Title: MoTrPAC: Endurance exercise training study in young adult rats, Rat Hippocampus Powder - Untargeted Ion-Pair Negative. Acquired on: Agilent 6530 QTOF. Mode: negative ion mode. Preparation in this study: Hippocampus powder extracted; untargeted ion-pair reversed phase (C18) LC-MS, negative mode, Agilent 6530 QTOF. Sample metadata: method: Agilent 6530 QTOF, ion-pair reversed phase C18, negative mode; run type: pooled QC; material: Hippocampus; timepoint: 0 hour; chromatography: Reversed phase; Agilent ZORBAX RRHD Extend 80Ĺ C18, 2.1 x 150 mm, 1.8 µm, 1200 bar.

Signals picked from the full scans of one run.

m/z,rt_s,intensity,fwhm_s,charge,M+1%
592.952,736,8.0e2,20,-,-
262.976,736,7.7e2,8,-,-
541.193,736,7.6e2,4,-,-
662.990,737,1.4e3,9,-,-
465.986,737,1.3e3,7,-,-
547.990,737,1.3e3,12,-,-
621.002,737,1.1e3,16,1,30
671.982,737,9.6e2,17,-,-
583.963,737,9.2e2,9,-,-
629.993,737,8.8e2,13,-,-
650.814,737,8.8e2,5,-,-
580.986,737,7.9e2,13,-,-
119.035,737,7.8e2,9,-,-
456.994,737,6.8e2,10,-,-
827.003,737,6.6e2,11,-,-
545.015,738,1.8e3,17,-,-
589.979,738,1.2e3,15,1,34
703.005,738,9.3e2,13,-,-
785.007,738,8.4e2,7,-,-
714.968,738,8.0e2,12,-,-
541.975,738,7.5e2,7,-,-
756.956,738,7.2e2,8,-,-
463.012,739,2.0e3,14,-,-
430.329,739,1.2e3,12,1,30
623.977,739,9.1e2,9,-,-
556.977,739,7.4e2,22,-,-
498.984,740,8.2e2,6,-,-
665.961,740,7.5e2,14,-,-
705.979,740,6.5e2,8,-,-
217.004,742,8.6e2,8,-,-
243.899,742,7.0e2,19,-,-
735.792,743,9.9e2,25,-,-
480.860,744,7.6e2,14,-,-
731.622,744,6.9e2,33,-,-
833.129,746,7.1e2,11,-,-
924.127,747,7.6e2,9,-,-
1003.084,747,7.5e2,11,-,-
1009.104,747,7.0e2,10,-,-
414.261,748,2.3e3,8,-,-
715.035,748,8.5e2,20,-,-
401.899,749,1.8e3,9,-,-
505.002,749,1.0e3,25,-,-
551.028,749,7.1e2,7,-,-
308.998,750,9.2e2,5,-,-
1075.698,751,1.1e3,8,-,-
820.769,751,9.7e2,45,-,-
748.155,752,7.1e2,11,-,-
294.981,755,8.7e2,9,-,-
327.194,757,8.5e2,13,-,-
100.934,757,7.5e2,15,-,-
512.269,758,2.2e3,8,1,47
132.924,758,1.1e3,28,-,-
741.042,759,7.4e2,13,-,-
484.376,760,1.2e3,9,-,-
627.028,760,9.7e2,11,-,-
402.298,761,8.5e2,31,-,-
1160.679,761,7.7e2,44,-,-
525.281,762,9.8e2,8,-,-
697.050,762,8.1e2,6,-,-
115.920,763,8.5e2,8,-,-
616.292,764,8.9e2,4,-,-
595.997,766,8.9e2,15,-,-
730.624,766,7.6e2,8,-,-
119.036,766,7.1e2,14,-,-
657.031,767,1.0e3,5,-,-
701.029,767,9.4e2,13,-,-
783.032,767,7.0e2,5,-,-
713.043,767,7.0e2,12,-,-
573.041,767,6.7e2,11,-,-
990.723,768,9.5e2,22,-,-
326.990,768,9.5e2,9,-,-
834.042,768,8.2e2,14,-,-
339.300,768,7.6e2,19,-,-
695.027,768,7.2e2,10,-,-
725.016,768,7.0e2,12,-,-
641.037,769,1.1e3,13,-,-
474.234,769,7.7e2,8,-,-
387.026,769,7.3e2,22,-,-
825.042,769,6.8e2,12,-,-
605.024,769,6.5e2,17,-,-
731.032,770,1.2e3,4,-,-
721.028,770,9.4e2,17,-,-
655.050,770,8.2e2,11,-,-
645.039,770,7.7e2,5,-,-
621.031,770,7.5e2,11,-,-
785.038,770,7.3e2,8,-,-
463.009,771,7.7e2,6,-,-
636.010,772,1.1e3,12,-,-
425.339,772,1.0e3,8,-,-
687.039,772,9.7e2,9,-,-
879.025,772,9.2e2,7,-,-
587.003,772,9.1e2,10,-,-
637.050,772,9.1e2,13,-,-
651.020,772,7.6e2,9,-,-
545.034,772,6.8e2,8,-,-
795.021,772,6.6e2,11,-,-
609.037,773,8.6e2,11,-,-
817.034,773,8.6e2,17,-,-
783.077,773,7.9e2,8,-,-
161.913,773,7.3e2,20,-,-
554.009,774,8.7e2,21,-,-
841.041,774,8.5e2,9,-,-
655.034,774,7.3e2,6,-,-
507.374,774,6.7e2,7,-,-
715.034,774,6.6e2,5,-,-
469.029,775,1.0e3,19,-,-
833.047,775,8.8e2,8,-,-
699.034,775,8.6e2,10,-,-
729.039,775,7.8e2,12,-,-
735.027,776,8.4e2,13,-,-
577.037,776,6.9e2,6,-,-
643.036,777,1.0e3,7,-,-
745.026,777,8.4e2,10,-,-
673.028,777,8.1e2,25,-,-
771.020,777,7.3e2,13,-,-
781.052,777,7.0e2,5,-,-
703.060,777,6.9e2,10,-,-
622.043,777,6.6e2,11,-,-
905.747,778,1.0e3,23,-,-
759.038,778,1.0e3,18,-,-
645.029,778,9.1e2,7,-,-
807.042,778,8.9e2,9,-,-
100.935,778,8.1e2,15,-,-
470.259,778,6.5e2,11,-,-
727.033,779,1.1e3,13,-,-
629.044,779,9.4e2,20,-,-
613.020,779,8.3e2,12,-,-
827.028,779,7.9e2,10,-,-
545.025,779,6.8e2,11,-,-
559.335,780,1.1e3,5,-,-
853.160,780,8.6e2,5,-,-
428.277,780,8.4e2,11,-,-
815.035,780,7.8e2,21,-,-
911.030,780,7.0e2,9,-,-
775.036,780,6.5e2,14,-,-
558.328,780,1.9e3,6,-,-
555.355,780,1.1e3,5,-,-
699.048,780,1.1e3,15,-,-
701.038,780,1.1e3,11,-,-
472.003,780,9.7e2,46,-,-
809.036,780,9.2e2,6,-,-
697.035,780,8.3e2,10,-,-
681.029,780,8.1e2,10,-,-
938.138,781,7.1e2,10,-,-
873.047,781,6.7e2,10,-,-
687.035,782,1.4e3,14,-,-
739.047,782,1.1e3,11,-,-
925.040,782,8.4e2,16,-,-
869.020,782,6.7e2,10,-,-
711.032,783,1.3e3,18,-,-
537.021,783,9.5e2,11,-,-
470.267,783,7.7e2,9,-,-
887.047,783,7.6e2,10,-,-
691.041,784,1.4e3,20,-,-
643.030,784,1.3e3,8,1,47
667.040,784,1.1e3,9,-,-
511.022,784,1.0e3,16,-,-
591.027,784,9.4e2,15,-,-
660.040,784,7.6e2,13,-,-
496.275,785,1.0e3,5,-,-
637.036,785,9.3e2,12,-,-
743.049,785,8.7e2,9,-,-
753.035,786,1.3e3,17,-,-
759.049,786,1.3e3,12,-,-
749.048,786,1.3e3,8,-,-
251.096,786,1.2e3,7,-,-
401.338,786,1.1e3,20,-,-
713.023,786,9.1e2,9,-,-
646.040,786,8.8e2,23,-,-
909.037,786,7.6e2,8,-,-
863.040,787,1.1e3,11,-,-
747.033,787,1.0e3,9,-,-
669.044,787,1.0e3,15,-,-
661.035,787,9.8e2,18,-,-
881.037,787,9.4e2,7,-,-
556.982,787,7.5e2,13,-,-
498.290,787,7.4e2,6,-,-
758.039,787,6.8e2,7,-,-
611.034,788,1.2e3,9,-,-
619.034,788,1.1e3,16,-,-
715.034,788,1.0e3,6,-,-
913.055,788,8.6e2,7,-,-
893.064,788,8.0e2,10,-,-
897.071,788,7.6e2,14,-,-
563.036,788,7.1e2,8,-,-
987.071,788,6.9e2,7,-,-
768.046,788,6.9e2,5,-,-
378.154,789,2.0e3,8,-,-
375.179,789,1.9e3,7,-,-
356.174,789,1.8e3,5,-,-
293.176,789,1.2e3,9,-,-
829.055,789,1.1e3,25,-,-
845.039,789,1.1e3,11,-,-
783.024,789,8.6e2,8,1,80
577.037,789,8.2e2,9,-,-
897.014,789,8.1e2,9,-,-
463.131,789,7.6e2,9,-,-
688.047,789,7.2e2,8,-,-
407.282,789,7.0e2,11,-,-
539.184,789,6.8e2,5,-,-
